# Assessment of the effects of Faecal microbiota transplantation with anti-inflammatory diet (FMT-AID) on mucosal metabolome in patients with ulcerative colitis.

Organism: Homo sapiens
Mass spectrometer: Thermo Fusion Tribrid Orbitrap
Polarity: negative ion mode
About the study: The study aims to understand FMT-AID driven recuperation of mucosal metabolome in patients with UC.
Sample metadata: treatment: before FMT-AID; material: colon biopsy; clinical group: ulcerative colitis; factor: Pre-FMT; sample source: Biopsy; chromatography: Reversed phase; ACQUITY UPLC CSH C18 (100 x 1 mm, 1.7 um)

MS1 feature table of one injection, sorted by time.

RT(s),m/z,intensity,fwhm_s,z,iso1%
417,324.058,3.8e4,20,-,-
417,344.183,3.8e4,14,-,-
417,300.193,3.7e4,11,-,-
417,218.049,1.5e4,23,-,-
417,701.363,1.4e4,12,-,-
417,603.319,1.4e4,18,-,-
417,620.785,1.3e4,9,-,-
417,71.014,1.1e4,231,-,-
417,169.051,8.4e3,12,-,-
417,450.582,7.4e3,9,-,-
418,357.215,3.1e4,18,-,-
418,179.056,2.0e4,405,-,-
418,633.256,1.3e4,7,-,-
418,413.241,7.9e3,12,-,-
420,433.173,3.3e4,9,-,-
420,812.906,2.0e4,7,-,-
420,154.014,1.9e4,295,-,-
420,597.272,1.7e4,7,-,-
420,510.257,1.7e4,11,-,-
420,384.175,1.4e4,9,-,-
420,700.379,1.4e4,7,-,-
420,500.273,1.2e4,16,-,-
420,273.092,1.0e4,7,-,-
420,176.952,9.6e3,116,-,-
420,300.136,8.2e3,12,-,-
420,228.124,8.1e3,36,-,-
422,90.994,4.6e4,18,-,-
422,661.871,2.6e4,9,2,86
422,652.295,2.3e4,9,1,29
422,112.999,2.0e4,52,-,-
422,470.262,1.3e4,12,-,-
422,328.152,1.2e4,7,-,-
422,576.235,1.1e4,7,-,-
422,487.241,1.1e4,11,-,-
422,204.942,8.7e3,9,-,-
422,73.029,7.4e3,25,-,-
424,358.199,7.9e4,11,1,16
424,363.120,6.5e4,9,-,-
424,630.263,3.1e4,11,1,32
424,784.494,2.4e4,7,-,-
424,193.014,1.8e4,57,-,-
424,377.183,1.7e4,11,-,-
424,356.146,1.5e4,9,-,-
424,406.136,1.3e4,172,-,-
424,320.162,8.6e3,14,-,-
424,142.929,6.9e3,11,-,-
425,615.347,5.7e4,9,1,28
425,230.956,5.0e4,260,-,-
425,544.278,2.3e4,14,-,-
425,458.078,1.9e4,85,-,-
425,280.938,1.9e4,108,-,-
425,398.191,1.4e4,9,-,-
425,309.053,1.2e4,16,-,-
425,547.289,1.2e4,7,-,-
425,155.071,9.5e3,46,-,-
425,912.553,8.8e3,7,-,-
425,555.279,8.3e3,7,-,-
425,233.947,6.9e3,11,-,-
427,241.065,1.2e5,16,1,11
427,309.107,2.9e4,9,-,-
427,903.423,2.0e4,11,1,41
427,89.025,1.2e4,23,-,-
427,233.007,1.2e4,39,-,-
427,403.203,1.0e4,7,-,-
429,401.241,4.7e4,9,-,-
429,731.833,4.3e4,14,2,64
429,334.177,3.6e4,11,-,-
429,602.316,2.8e4,11,-,-
429,325.537,1.9e4,66,-,-
429,209.046,1.8e4,18,-,-
429,517.198,1.5e4,7,-,-
429,350.172,1.5e4,16,-,-
429,609.254,1.3e4,7,-,-
431,791.432,8.8e4,9,1,42
431,586.252,7.6e4,7,-,-
431,421.137,4.6e4,7,-,-
431,90.994,3.5e4,9,-,-
431,378.167,2.6e4,7,-,-
431,238.913,2.2e4,98,-,-
431,375.131,1.9e4,7,-,-
431,517.263,1.2e4,7,-,-
431,221.010,1.1e4,213,-,-
431,150.983,7.7e3,36,-,-
433,91.013,4.4e4,18,-,-
433,438.567,3.0e4,85,-,-
433,370.162,1.7e4,7,-,-
434,373.209,6.3e4,11,1,18
434,872.402,3.8e4,7,-,-
434,166.023,3.3e4,82,-,-
434,560.258,3.1e4,9,-,-
434,243.135,3.0e4,11,-,-
434,668.830,2.8e4,7,-,-
434,392.183,2.4e4,7,-,-
434,401.204,2.2e4,9,-,-
434,257.103,1.5e4,9,-,-
434,324.529,1.3e4,185,-,-
434,541.300,1.2e4,20,-,-
434,530.247,1.1e4,7,-,-
434,496.278,1.1e4,11,-,-
434,116.931,9.9e3,27,-,-
434,161.082,7.2e3,12,-,-
436,659.253,1.0e5,25,1,29
436,735.380,5.6e4,9,2,89
436,586.743,4.2e4,7,2,57
436,504.229,3.0e4,9,-,-
436,443.263,1.8e4,9,-,-
436,486.257,1.6e4,9,-,-
436,130.059,1.4e4,411,-,-
436,364.188,1.2e4,20,-,-
436,112.988,1.1e4,18,-,-
436,681.235,1.0e4,16,-,-
436,684.321,8.0e3,7,-,-
436,174.961,7.7e3,14,-,-
436,289.934,7.1e3,41,-,-
438,144.045,9.0e4,20,-,-
438,559.310,8.7e4,11,1,19
438,495.210,8.4e4,9,1,25
438,502.252,4.8e4,9,1,27
438,293.115,2.0e4,7,-,-
438,528.229,1.9e4,7,-,-
438,570.278,1.8e4,7,-,-
438,112.999,1.7e4,9,-,-
438,199.059,1.5e4,14,-,-
438,360.193,1.3e4,18,-,-
438,439.068,1.0e4,66,-,-
438,424.188,9.0e3,16,-,-
438,208.054,7.8e3,60,-,-
438,330.921,6.8e3,14,-,-
440,746.337,7.9e4,11,1,37
440,328.224,4.7e4,11,-,-
440,708.285,2.4e4,7,-,-
440,718.340,2.0e4,12,-,-
440,167.035,1.6e4,14,-,-
440,220.017,1.3e4,7,-,-
440,385.246,1.0e4,23,-,-
440,187.942,8.5e3,41,-,-
440,195.066,7.1e3,36,-,-
442,745.898,8.6e4,7,2,89
442,701.301,7.7e4,12,1,33
442,90.994,5.1e4,21,-,-
442,542.736,3.1e4,7,-,-
442,186.077,2.7e4,37,-,-
442,598.321,2.5e4,12,-,-
442,225.113,2.5e4,11,-,-
442,429.236,1.8e4,11,-,-
442,568.310,1.8e4,7,-,-
442,744.390,1.8e4,12,-,-
442,377.136,1.2e4,18,-,-
442,181.992,1.0e4,82,-,-
442,615.300,9.4e3,7,-,-
442,113.061,9.1e3,80,-,-
442,198.041,7.7e3,20,-,-
443,528.268,4.6e4,9,-,-
443,837.365,2.6e4,7,-,-
443,516.304,1.5e4,7,-,-
443,659.305,1.2e4,9,-,-
443,227.129,1.0e4,52,-,-
443,455.251,1.0e4,9,-,-
443,358.177,9.5e3,20,-,-
443,258.044,8.7e3,14,-,-
443,344.040,7.7e3,23,-,-
445,783.390,6.2e4,9,1,34
445,506.189,3.4e4,11,-,-
445,391.199,2.7e4,7,-,-
445,321.095,2.3e4,7,-,-
445,145.050,2.0e4,37,-,-
445,514.288,2.0e4,7,-,-
445,203.093,1.9e4,14,-,-
445,277.156,1.5e4,11,-,-
445,415.220,1.4e4,27,-,-
445,176.072,1.1e4,27,-,-
445,444.247,1.1e4,11,-,-
447,845.887,1.0e5,7,2,79
447,659.363,9.1e4,7,1,29
447,208.062,7.5e4,9,-,-
447,445.213,6.4e4,9,-,-
447,436.173,5.4e4,11,1,24
447,854.427,3.9e4,9,-,-
447,440.252,2.9e4,11,-,-
447,392.165,2.6e4,14,-,-
447,484.278,1.7e4,7,-,-
447,413.241,1.6e4,14,-,-
447,600.279,1.5e4,11,-,-
447,571.310,1.2e4,12,-,-
447,500.273,8.3e3,11,-,-
449,383.230,5.0e4,11,-,-
449,172.098,3.6e4,12,-,-
449,459.246,2.0e4,7,-,-
449,537.184,1.7e4,14,-,-
449,558.260,1.5e4,9,-,-
449,489.571,8.8e3,16,-,-
450,186.114,9.8e4,11,-,-
450,192.067,4.9e4,12,-,-
450,701.348,2.6e4,7,-,-
450,542.284,2.3e4,11,-,-
450,423.262,1.5e4,14,-,-
450,91.235,8.7e3,21,-,-
450,487.256,7.9e3,9,-,-
450,240.034,7.7e3,18,-,-
452,473.225,9.3e4,7,1,19
452,275.104,9.0e4,9,1,15
452,91.013,4.5e4,16,-,-
452,300.193,3.5e4,16,-,-
452,472.278,2.2e4,9,-,-
452,458.262,2.0e4,12,-,-
452,492.210,1.8e4,7,-,-
452,372.178,1.7e4,9,-,-
452,541.300,1.3e4,16,-,-
452,722.373,1.2e4,7,-,-
452,192.993,1.0e4,117,-,-
452,529.263,1.0e4,9,-,-
452,221.082,8.0e3,46,-,-
452,159.103,7.7e3,59,-,-
454,314.115,3.9e4,9,-,-
454,319.096,3.6e4,9,-,-
454,543.278,2.7e4,9,-,-
454,577.255,1.5e4,7,-,-
454,174.056,1.1e4,18,-,-
454,468.283,9.4e3,11,-,-
454,196.011,7.1e3,12,-,-
454,100.926,6.8e3,32,-,-
456,224.057,8.8e4,9,-,-
456,514.300,4.5e4,7,-,-
456,314.209,3.3e4,12,-,-
456,247.119,2.9e4,9,-,-
456,209.046,2.8e4,9,-,-
456,112.999,1.7e4,30,-,-
456,277.120,1.3e4,7,-,-
456,593.223,1.2e4,9,-,-
456,558.294,9.9e3,7,-,-
456,359.202,9.6e3,12,-,-
456,528.304,9.3e3,34,-,-
458,371.230,2.7e4,12,-,-
458,632.378,2.5e4,7,-,-
458,254.939,1.4e4,144,-,-
458,498.257,1.2e4,7,-,-
458,147.045,8.5e3,18,-,-
458,498.294,8.5e3,27,-,-
459,204.067,6.6e4,9,-,-
459,616.332,5.8e4,9,1,29
459,431.230,4.6e4,14,1,34
459,330.204,4.3e4,18,1,16
459,510.330,3.5e4,9,-,-
459,357.215,2.2e4,20,-,-
459,689.316,1.9e4,9,-,-
459,182.989,1.9e4,57,-,-
459,569.294,1.5e4,9,-,-
459,118.933,1.2e4,162,-,-
459,655.331,1.1e4,7,-,-
459,438.979,9.8e3,69,-,-
459,237.062,8.8e3,229,-,-
459,305.018,8.0e3,37,-,-
461,283.119,4.7e4,16,1,16
461,206.082,2.7e4,9,-,-
461,297.036,1.5e4,96,-,-
461,242.176,8.3e3,39,-,-
461,225.017,7.5e3,62,-,-
461,169.051,7.4e3,30,-,-
463,781.348,6.9e4,7,2,86
463,358.199,5.9e4,16,-,-
463,91.013,4.6e4,25,-,-
463,348.193,3.7e4,7,-,-
463,392.183,3.0e4,9,-,-
463,344.219,1.5e4,11,-,-
463,89.025,1.2e4,18,-,-
463,442.267,1.2e4,16,-,-
463,551.252,1.1e4,7,-,-
463,89.033,1.1e4,108,-,-
463,773.382,9.6e3,9,-,-
463,286.970,7.2e3,50,-,-
465,558.315,5.7e4,9,-,-
465,671.332,4.2e4,7,2,83
465,157.051,2.9e4,278,-,-
465,247.082,2.9e4,11,-,-
465,135.045,1.5e4,313,-,-
465,247.023,1.4e4,9,-,-
465,378.204,1.4e4,9,-,-
465,538.288,1.2e4,11,-,-
465,454.077,1.1e4,16,-,-
465,314.071,1.1e4,11,-,-
465,379.162,8.4e3,7,-,-
465,85.029,6.8e3,60,-,-
466,338.172,1.1e5,11,1,22
466,254.049,7.2e4,32,1,15
466,372.214,7.2e4,12,1,15
466,342.240,3.9e4,21,-,-
466,406.199,3.1e4,11,-,-
466,544.278,2.6e4,12,-,-
466,184.098,1.9e4,20,-,-
466,391.199,1.5e4,18,-,-
466,573.289,1.4e4,12,-,-
466,284.079,1.4e4,12,-,-
466,228.995,9.5e3,50,-,-
466,255.135,7.9e3,12,-,-
466,555.315,7.5e3,14,-,-
468,364.188,1.2e5,9,1,16
468,528.711,7.0e4,16,2,39
468,735.317,4.9e4,5,2,60
468,441.236,4.2e4,14,1,22
468,625.321,3.3e4,7,-,-
468,586.321,2.9e4,7,-,-
468,720.394,2.5e4,7,-,-
468,217.108,2.2e4,9,-,-
468,164.035,1.9e4,25,-,-
468,195.064,1.9e4,7,-,-
468,415.220,1.5e4,9,-,-
468,702.332,1.5e4,7,-,-
468,528.283,1.4e4,12,-,-
468,631.310,8.5e3,11,-,-
468,457.246,8.2e3,9,-,-
470,270.096,6.0e4,9,-,-
470,742.364,4.7e4,5,-,-
470,90.994,4.5e4,20,-,-
470,138.020,4.3e4,14,-,-
470,427.256,3.2e4,16,-,-
470,194.906,2.8e4,164,-,-
470,91.001,2.4e4,7,-,-
470,189.077,2.4e4,14,-,-
470,652.853,1.9e4,7,-,-
470,489.236,1.8e4,9,-,-
470,609.362,1.4e4,7,-,-
470,418.166,1.3e4,7,-,-
470,524.309,1.2e4,20,-,-
470,332.100,1.1e4,9,-,-
472,663.336,6.6e4,7,-,-
472,397.246,3.5e4,16,-,-
472,340.188,3.4e4,11,-,-
472,895.527,3.1e4,7,-,-
472,180.016,3.0e4,126,-,-
472,374.208,2.7e4,9,-,-
472,132.049,1.8e4,112,-,-
472,387.225,1.6e4,7,-,-
472,210.059,1.4e4,32,-,-
472,196.025,1.3e4,9,-,-
472,429.272,1.2e4,11,-,-
474,152.978,3.2e4,299,-,-
474,334.178,1.6e4,16,-,-
474,407.007,1.3e4,84,-,-
474,245.103,9.8e3,23,-,-
474,654.347,8.6e3,14,-,-
474,526.325,7.1e3,9,-,-
475,437.277,4.3e4,9,-,-
475,910.490,3.8e4,7,-,-
475,542.283,3.4e4,7,-,-
475,562.289,2.3e4,11,-,-
475,411.262,2.3e4,11,-,-
475,454.267,1.7e4,12,-,-
475,657.310,1.6e4,7,-,-
475,488.252,1.5e4,11,-,-
475,557.331,1.4e4,7,-,-
475,116.931,1.1e4,34,-,-
475,413.277,1.0e4,12,-,-
475,218.082,9.3e3,9,-,-
475,376.224,8.0e3,9,-,-
475,226.996,7.6e3,25,-,-
475,169.051,7.1e3,16,-,-
477,486.257,1.7e4,7,-,-
477,597.305,1.1e4,7,-,-
479,392.183,3.4e4,11,-,-
479,304.080,2.6e4,7,-,-
479,541.336,2.6e4,5,-,-
479,615.737,1.4e4,23,2,76
479,827.415,1.3e4,7,-,-
479,485.153,9.9e3,16,-,-
481,127.076,4.6e4,21,-,-
481,439.293,2.4e4,9,-,-
481,902.913,2.0e4,7,-,-
481,175.098,1.2e4,32,-,-
481,519.246,1.0e4,7,-,-
481,372.157,7.7e3,9,-,-
482,227.093,5.7e4,11,-,-
482,461.241,2.7e4,14,-,-
482,168.030,2.7e4,21,-,-
482,617.331,2.6e4,7,-,-
482,356.256,2.0e4,14,-,-
482,471.283,1.8e4,7,-,-
482,239.054,1.5e4,20,-,-
482,258.098,1.4e4,11,-,-
482,691.259,1.3e4,16,-,-
482,214.109,7.2e3,11,-,-
484,269.103,2.4e4,12,-,-
484,197.082,1.9e4,12,-,-
484,542.320,1.8e4,7,-,-
484,769.375,1.6e4,7,-,-
484,455.251,1.1e4,14,-,-
484,548.273,1.1e4,7,-,-
484,266.538,8.9e3,64,-,-
484,424.155,8.7e3,7,-,-
484,514.288,7.7e3,9,-,-
486,468.247,7.5e4,7,1,19
486,787.458,4.7e4,7,1,36
486,217.108,3.2e4,11,-,-
486,385.162,2.4e4,7,-,-
486,922.542,2.1e4,7,-,-
486,534.330,1.5e4,7,-,-
486,408.196,1.0e4,11,-,-
486,237.077,1.0e4,12,-,-
486,485.298,1.0e4,7,-,-
486,190.051,9.5e3,18,-,-
486,246.062,8.2e3,16,-,-
